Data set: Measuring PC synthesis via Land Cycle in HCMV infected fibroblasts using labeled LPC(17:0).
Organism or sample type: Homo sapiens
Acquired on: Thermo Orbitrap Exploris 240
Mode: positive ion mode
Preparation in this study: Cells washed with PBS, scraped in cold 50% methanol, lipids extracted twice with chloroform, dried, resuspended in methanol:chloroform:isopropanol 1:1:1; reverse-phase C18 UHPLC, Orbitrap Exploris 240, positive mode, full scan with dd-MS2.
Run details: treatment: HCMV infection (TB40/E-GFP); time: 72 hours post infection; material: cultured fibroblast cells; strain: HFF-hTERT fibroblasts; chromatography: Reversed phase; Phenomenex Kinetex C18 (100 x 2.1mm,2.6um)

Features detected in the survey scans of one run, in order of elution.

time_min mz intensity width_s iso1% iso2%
9.13 818.6873 5.2e5 19 - -
9.13 920.7103 5.0e5 12 - -
9.13 1330.1247 4.5e5 21 - -
9.13 732.7340 4.4e5 18 43 -
9.13 680.4346 4.3e5 55 - -
9.13 878.7800 4.3e5 19 63 -
9.13 913.7920 3.1e5 15 - -
9.13 812.6497 2.8e5 6 75 -
9.13 878.7013 2.5e5 12 55 -
9.13 864.7647 2.4e5 13 45 -
9.13 890.7799 2.2e5 13 - -
9.13 876.7285 2.2e5 17 - -
9.13 884.8531 2.1e5 10 64 -
9.13 853.7314 2.1e5 41 - -
9.13 594.5459 2.1e5 46 - -
9.13 931.6993 2.0e5 10 61 -
9.13 898.7708 1.9e5 11 - -
9.13 728.6392 1.9e5 28 - -
9.13 810.7180 1.9e5 12 - -
9.13 718.7192 1.8e5 14 - -
9.13 663.6141 1.7e5 15 - -
9.13 943.8003 1.7e5 5 - -
9.13 853.6891 1.7e5 16 - -
9.13 837.7023 1.6e5 14 - -
9.13 1060.8753 1.6e5 7 - -
9.13 945.7131 1.4e5 4 - -
9.13 920.7910 1.4e5 11 - -
9.13 885.7949 1.3e5 19 - -
9.13 840.6738 1.2e5 7 - -
9.13 783.6898 1.2e5 18 - -
9.13 1102.3395 1.2e5 11 - -
9.13 811.6420 1.1e5 17 - -
9.13 490.2282 1.0e5 6 - -
9.13 734.5662 1.0e5 6 - -
9.13 629.5545 9.9e4 4 - -
9.13 903.7840 9.6e4 11 - -
9.14 662.6443 3.8e5 5 - -
9.14 666.6022 3.1e5 9 57 -
9.14 890.7444 2.4e5 19 77 -
9.14 781.5557 2.2e5 27 - -
9.14 621.6294 1.9e5 43 40 -
9.14 1010.8379 1.5e5 13 - -
9.14 990.8322 1.4e5 10 - -
9.14 705.6579 9.8e4 8 - -
9.15 733.5119 1.9e5 22 - -
9.15 846.7122 1.1e5 11 - -
9.16 1308.3797 6.9e5 4 128 -
9.16 927.7477 3.0e5 13 - -
9.16 921.7141 2.9e5 14 - -
9.16 644.6339 2.4e5 4 - -
9.16 833.6494 2.1e5 18 - -
9.16 942.7982 2.1e5 19 - -
9.17 744.5441 3.4e5 27 31 -
9.17 1011.8413 1.2e5 7 - -
9.18 628.5868 1.5e5 4 - -
9.18 633.6228 1.1e5 6 - -
9.18 683.6008 1.1e5 28 - -
9.18 633.5429 1.1e5 3 - -
9.18 676.6324 1.0e5 7 - -
9.18 849.6571 1.0e5 11 - -
9.19 685.6370 5.8e5 11 - -
9.19 684.6301 3.8e5 4 - -
9.19 649.5915 2.5e5 4 - -
9.19 593.5504 2.5e5 4 - -
9.20 1100.3389 1.4e5 18 94 -
9.21 844.7039 4.5e5 14 60 -
9.21 787.6868 2.9e5 6 - -
9.21 799.6406 2.5e5 19 - -
9.21 910.8048 2.2e5 21 - -
9.21 928.7942 2.1e5 8 46 -
9.21 1263.3924 1.9e5 3 85 52
9.21 857.7624 1.3e5 9 - -
9.21 713.6852 1.3e5 13 - -
9.21 855.7029 1.1e5 11 - -
9.21 693.5311 1.1e5 21 - -
9.21 489.4154 1.0e5 13 - -
9.21 833.2415 1.0e5 11 80 -
9.21 880.7915 1.0e5 13 - -
9.21 818.6563 9.8e4 9 - -
9.23 843.7309 5.9e5 11 58 19
9.23 620.5617 4.8e5 40 44 -
9.23 910.7497 3.8e5 14 61 -
9.23 850.7146 3.5e5 17 78 -
9.23 946.7245 1.5e5 8 - -
9.23 994.8428 1.1e5 6 - -
9.23 1262.3931 1.1e5 3 - -
9.24 830.6633 9.4e5 6 59 21
9.24 701.5699 3.0e5 28 - -
9.24 853.6502 1.6e5 5 57 -
9.24 716.6765 1.1e5 10 - -
9.24 597.5644 1.1e5 31 - -
9.24 915.7051 9.7e4 8 - -
9.25 855.6686 1.1e5 14 - -
9.25 414.2697 9.5e4 16 - -
9.27 852.6453 3.1e5 5 - -
9.27 626.2346 1.2e5 59 - -
9.28 678.5637 2.2e5 34 - -
9.28 1065.8305 1.1e5 18 - -
9.28 893.6824 9.8e4 8 - -
9.29 782.7223 6.5e5 6 - -
